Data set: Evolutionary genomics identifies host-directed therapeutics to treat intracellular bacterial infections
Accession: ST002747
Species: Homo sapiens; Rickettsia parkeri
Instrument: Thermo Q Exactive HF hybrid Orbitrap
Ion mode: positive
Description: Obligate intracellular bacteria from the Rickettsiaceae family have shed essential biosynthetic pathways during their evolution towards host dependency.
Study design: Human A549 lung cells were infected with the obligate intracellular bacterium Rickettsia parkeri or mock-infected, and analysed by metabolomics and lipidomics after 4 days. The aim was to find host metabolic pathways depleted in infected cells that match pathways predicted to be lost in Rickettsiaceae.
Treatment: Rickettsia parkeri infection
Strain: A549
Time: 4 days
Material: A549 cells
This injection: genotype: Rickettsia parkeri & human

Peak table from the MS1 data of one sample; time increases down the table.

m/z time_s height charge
214.1017 595 7.2e5 -
214.0800 595 8.4e5 -
631.1457 596 3.0e5 -
631.3968 596 2.9e5 -
504.9175 596 1.9e6 -
300.6950 596 6.1e5 2
271.6867 596 5.1e5 2
470.9258 596 3.8e5 3
187.6417 596 2.8e5 -
319.1612 597 2.4e5 -
214.1086 597 2.2e5 -
508.2857 597 9.6e5 2
339.1929 597 8.2e5 3
630.8949 597 3.9e5 -
252.1695 597 3.4e5 -
206.0553 597 3.0e5 -
214.1473 597 2.8e5 -
411.2304 597 2.5e5 3
362.0627 597 2.3e5 -
476.2778 597 1.4e6 2
505.1181 597 1.4e6 -
504.7170 597 1.3e6 -
505.3186 597 9.3e5 -
252.1624 597 7.3e5 2
309.1654 597 4.9e5 -
793.4307 597 4.3e5 2
505.5191 597 3.4e5 -
603.3518 597 3.1e5 2
287.1628 597 3.0e5 -
499.5118 597 2.8e5 -
499.3114 597 2.7e5 -
499.7121 597 2.3e5 -
456.8866 597 2.2e5 3
106.0863 598 1.2e6 1
529.2896 598 9.9e5 3
427.9214 598 7.2e5 3
430.2407 598 4.6e5 2
180.0879 598 3.8e5 -
365.7267 598 2.7e5 -
223.1602 598 2.5e5 -
542.0682 598 2.4e5 -
778.3883 598 2.2e5 -
118.0862 598 1.8e6 -
187.0001 598 8.7e5 -
451.1671 598 5.3e5 1
517.9356 598 4.1e5 3
431.2974 598 2.8e5 -
144.9821 598 2.5e5 -
204.0267 598 2.4e5 -
321.1767 599 1.4e6 1
554.0783 599 1.2e6 1
216.1525 599 5.0e5 -
458.9914 599 2.7e5 -
133.0278 599 2.2e5 -
428.0366 599 2.2e6 1
330.2078 599 1.1e6 2
136.0618 599 6.3e5 -
208.9821 599 2.7e5 -
458.7410 599 2.3e5 -
142.9385 599 2.2e5 -
422.7065 600 1.0e6 2
100.0757 601 1.9e6 -
118.0862 601 1.7e6 -
469.2699 601 4.5e5 2
675.0615 601 3.1e5 -
779.5185 601 3.1e5 -
249.0541 601 2.4e5 -
857.3677 601 2.4e5 -
249.1633 601 2.4e5 2
779.4277 601 2.2e5 -
589.0440 602 7.3e5 1
184.0834 602 4.1e5 -
306.1972 602 2.5e5 2
567.0623 602 7.4e5 1
473.1990 602 2.6e5 -
64.8975 603 4.4e5 -
665.0396 603 3.9e5 -
97.0284 603 2.8e5 -
422.0358 603 2.0e6 1
779.7919 603 4.1e5 -
292.0425 603 3.0e5 -
505.2561 603 2.7e5 2
261.0368 603 1.2e6 1
156.5926 603 6.6e5 2
273.1738 603 3.6e5 2
214.6398 603 2.6e5 -
200.6368 603 2.3e5 -
475.9523 604 9.8e5 3
110.0087 604 2.4e6 -
713.4245 604 4.2e5 2
214.0298 604 2.2e5 -
857.3690 604 2.1e5 -
444.7319 605 2.3e5 2
462.2619 605 2.7e5 2
106.0863 606 1.1e6 -
590.0893 606 9.4e5 1
444.0314 606 3.9e5 -
347.2289 606 3.8e5 -
293.1355 606 3.3e5 -
61.0398 606 8.1e5 -
203.0066 606 7.1e5 1
669.8674 606 6.8e5 -
449.0630 606 5.5e5 1
669.6165 606 4.4e5 2
449.0791 606 3.1e5 -
319.6719 606 2.7e5 2
439.8936 606 2.6e5 3
389.1318 606 2.5e5 -
670.3688 606 2.4e5 -
82.0138 606 2.3e5 -
152.0360 607 2.2e6 1
169.0458 607 1.5e6 1
155.0301 607 7.6e5 -
355.0189 607 6.9e5 -
265.0155 607 6.8e5 -
192.0617 607 6.6e5 -
207.9856 607 6.0e5 -
654.0608 607 5.7e5 1
266.0165 607 2.5e5 -
372.0455 607 2.4e5 -
225.9960 607 2.3e5 -
123.0403 607 9.7e5 1
214.1005 607 7.2e5 -
111.0095 607 5.7e5 -
241.9993 607 2.3e5 -
82.5371 608 6.6e5 -
129.0200 608 4.3e5 -
94.0451 609 7.7e5 -
506.0851 609 2.7e5 -
635.1270 609 1.3e6 1
284.1716 609 1.1e6 1
318.0679 609 4.8e5 2
308.0910 609 4.4e5 -
307.0831 610 2.0e6 2
95.0492 610 1.1e6 -
179.0485 610 1.1e6 -
166.1137 610 6.7e5 -
68.1275 610 6.1e5 -
303.2138 610 5.5e5 -
68.1286 610 3.3e5 -
750.0726 610 3.2e5 3
153.2871 610 2.5e5 -
216.6320 610 2.5e5 -
733.1052 610 2.4e5 -
624.1441 610 2.4e5 2
423.2330 610 5.5e5 2
152.1106 610 2.2e5 -
118.0862 611 1.4e6 -
342.8771 611 2.2e5 3
146.1652 612 1.0e6 1
779.6089 612 2.7e5 -
118.0862 612 1.6e6 -
275.2078 612 5.6e5 -
243.0740 612 4.7e5 -
383.5295 612 4.0e5 2
93.0738 612 1.2e6 -
487.2136 612 3.3e5 -
438.9005 613 3.1e5 3
180.6213 613 2.5e5 -
214.1497 614 2.6e5 -
341.0033 614 1.7e6 1
425.0441 614 6.4e5 1
606.0845 614 4.1e5 -
403.9994 614 3.8e5 -
322.9926 615 9.0e5 -
61.0398 615 8.1e5 -
567.2939 615 2.8e5 2
404.0251 615 2.3e5 -
100.0757 615 1.9e6 -
66.4507 615 3.8e5 -
706.0828 615 3.3e5 -
581.0413 616 1.2e6 1
214.0327 616 3.0e5 -
97.0284 616 2.8e5 -
706.2258 616 2.8e5 -
603.0110 616 7.7e5 1
705.9394 616 2.3e5 -
61.0398 617 8.2e5 -
565.1034 617 4.2e5 3
484.6614 617 3.4e5 -
214.1455 617 3.1e5 -
823.4274 617 2.8e5 -
128.0192 618 2.6e6 -
136.0618 618 6.4e5 -
265.0155 618 4.5e5 -
706.3687 618 2.4e5 -
847.1509 618 2.2e5 2
214.1014 618 8.0e5 -
112.0062 618 5.2e5 -
484.5183 618 2.5e5 -
444.0315 619 4.7e5 -
823.7625 619 4.4e5 -
823.9297 619 3.1e5 -
640.0447 620 4.0e5 -
214.0312 620 2.9e5 -
587.6185 621 3.1e5 3
74.0964 622 1.3e6 -
100.0757 623 2.0e6 -
594.9930 623 2.2e5 -
827.7541 624 2.4e5 1
828.0891 624 7.8e5 2
827.9218 624 5.2e5 3
828.4226 624 4.6e5 -
710.0777 624 3.0e5 -
710.3639 624 2.2e5 -
709.9342 625 2.6e5 -
710.2201 625 2.5e5 -
358.0297 625 6.4e5 -
125.9862 625 2.6e6 -
74.0964 626 1.2e6 -
135.1015 626 8.2e5 -
841.7834 626 2.1e5 -
106.0863 628 1.0e6 -
88.0757 630 8.3e5 -
214.0702 630 2.4e5 -
100.0757 630 1.9e6 -
143.9968 631 6.9e5 -
84.9597 632 7.9e5 -
214.1477 632 3.2e5 -
841.7006 634 2.8e5 -
218.9840 634 2.7e5 -
74.0964 634 1.3e6 -
606.9197 635 6.6e5 -
600.9193 635 2.9e5 -
61.0398 635 9.8e5 -
623.9463 635 5.2e5 -
113.9637 635 2.6e5 -
100.0757 636 1.9e6 -
88.0757 636 8.6e5 -
185.0232 636 2.7e5 -
118.0862 636 1.7e6 -
114.0913 637 9.4e5 -
125.9863 639 2.6e6 -
125.9862 641 2.5e6 -
106.0863 641 1.2e6 -
88.0757 641 1.0e6 -
841.7836 641 3.7e5 -
842.0346 641 2.9e5 -
456.6345 641 2.4e5 -
100.0757 641 2.1e6 -
93.0738 641 1.1e6 -
61.0398 641 1.0e6 -
135.1015 641 8.1e5 -
124.0587 641 3.9e5 -
214.1446 642 3.4e5 -
214.0669 642 3.0e5 -
142.0036 642 2.4e5 -
95.0491 642 1.8e6 -
74.0965 642 1.3e6 -
841.7824 643 3.8e5 -
537.6612 643 6.1e5 2
74.0964 644 1.2e6 -
102.0550 644 3.7e5 -
83.0604 644 2.6e5 -
841.8675 644 2.5e5 -
214.0701 645 4.3e5 -
214.0322 645 3.5e5 -
88.0757 646 1.1e6 -
599.1654 646 8.5e5 2
106.0863 647 1.3e6 -
196.1735 647 3.8e5 -
841.9498 648 2.2e5 -
196.1778 648 2.3e5 -
100.0757 649 2.0e6 -
106.0863 649 1.3e6 -
95.0493 650 1.6e6 -
842.0353 650 2.3e5 -
841.6164 650 2.2e5 -
102.0550 650 4.1e5 -
841.7838 650 2.8e5 -
74.0964 651 1.3e6 -
100.0757 652 2.0e6 -
88.0757 652 1.1e6 -
88.0757 654 1.1e6 -
95.0492 655 1.7e6 -
77.0390 655 6.6e5 -
214.1086 655 3.6e5 -
841.9511 657 2.6e5 -
88.0757 658 1.2e6 -
129.1386 659 4.4e5 -
198.1764 659 2.3e5 -
100.0757 659 2.1e6 -
116.0706 660 6.9e5 -
214.0294 660 2.4e5 -
142.0038 661 2.2e5 -
118.0862 663 2.1e6 -
74.0964 663 1.4e6 -
114.0914 665 1.1e6 -
74.0965 665 1.3e6 -
214.0297 666 3.0e5 -
841.9517 666 2.4e5 -
214.1474 667 3.8e5 -
88.0757 668 1.3e6 -
74.0964 668 1.3e6 -
93.0738 668 1.0e6 -
88.0757 670 1.4e6 -
198.1764 670 2.2e5 -
214.0331 671 3.4e5 -
74.0964 671 1.3e6 -
95.0491 672 2.1e6 -
214.0702 672 4.2e5 -
100.0757 673 2.1e6 -
88.0757 674 1.5e6 -
214.1445 674 3.0e5 -
114.0913 675 9.7e5 -
196.1591 675 2.1e5 -
214.0324 677 3.9e5 -
214.1154 677 2.1e5 -
95.0491 677 2.2e6 -
114.0913 679 1.0e6 -
95.0491 680 2.3e6 -
74.0964 680 1.5e6 -
214.0799 680 9.9e5 -
214.1119 681 2.5e5 -
100.0757 681 2.3e6 -
105.0447 682 2.2e5 -
61.0398 682 1.3e6 -
77.0391 682 6.4e5 -
214.1085 682 4.2e5 -
214.0665 682 2.5e5 -
214.1483 682 3.5e5 -
136.0617 684 5.8e5 -
214.0340 684 3.1e5 -
114.0913 685 1.0e6 -
100.0757 685 2.1e6 -
106.0863 685 1.7e6 -
74.0964 685 1.4e6 -
74.0601 685 9.2e5 -
93.0738 685 9.0e5 -
95.0491 686 2.4e6 -
142.0037 687 2.5e5 -
214.1452 687 3.7e5 -
214.1118 687 2.5e5 -
214.0668 688 2.5e5 -
95.0491 689 2.4e6 -
100.0756 689 2.1e6 -
88.0757 689 1.8e6 -
61.0398 689 1.3e6 -
142.0037 690 2.2e5 -
61.0398 690 1.3e6 -
100.0757 691 1.8e6 -
214.0338 691 2.9e5 -
74.0600 692 7.9e5 -
214.0737 692 4.5e5 -
214.0306 692 4.0e5 -
214.0989 692 1.5e6 -
77.0390 693 6.6e5 -
74.0600 694 7.9e5 -
100.0756 694 2.2e6 -
95.0491 694 2.6e6 -
88.0757 694 2.0e6 -
61.0398 695 1.2e6 -
118.0862 696 2.2e6 -
114.0913 696 1.1e6 -
106.0862 697 1.6e6 -
74.0964 697 1.3e6 -
61.0398 697 1.3e6 -
214.0325 698 3.5e5 -
88.0757 699 2.2e6 -
61.0398 699 1.5e6 -
93.0738 699 1.0e6 -
214.1482 700 3.4e5 -
88.0757 702 2.3e6 -
841.7837 703 4.8e5 -
842.0336 703 3.3e5 -
142.0037 703 2.3e5 -
97.9687 704 2.3e5 -
214.1449 705 3.3e5 -
93.0738 705 9.3e5 -
100.0757 706 2.4e6 -
74.0964 706 1.3e6 -
114.0913 706 1.0e6 -
135.1015 706 9.1e5 -
61.0399 706 1.1e6 -
841.6165 706 3.8e5 -
114.0913 709 1.1e6 -
214.1482 709 3.8e5 -
842.0352 710 3.5e5 -
777.1847 710 2.2e5 -
88.0757 711 1.8e6 -
841.9519 711 5.4e5 -
74.0964 711 1.2e6 -
841.7008 711 4.5e5 -
842.1171 712 3.0e5 -
842.2006 713 2.3e5 -
841.8673 713 4.5e5 -
841.5323 717 2.8e5 -
841.7831 717 3.7e5 -
93.0738 718 1.1e6 -
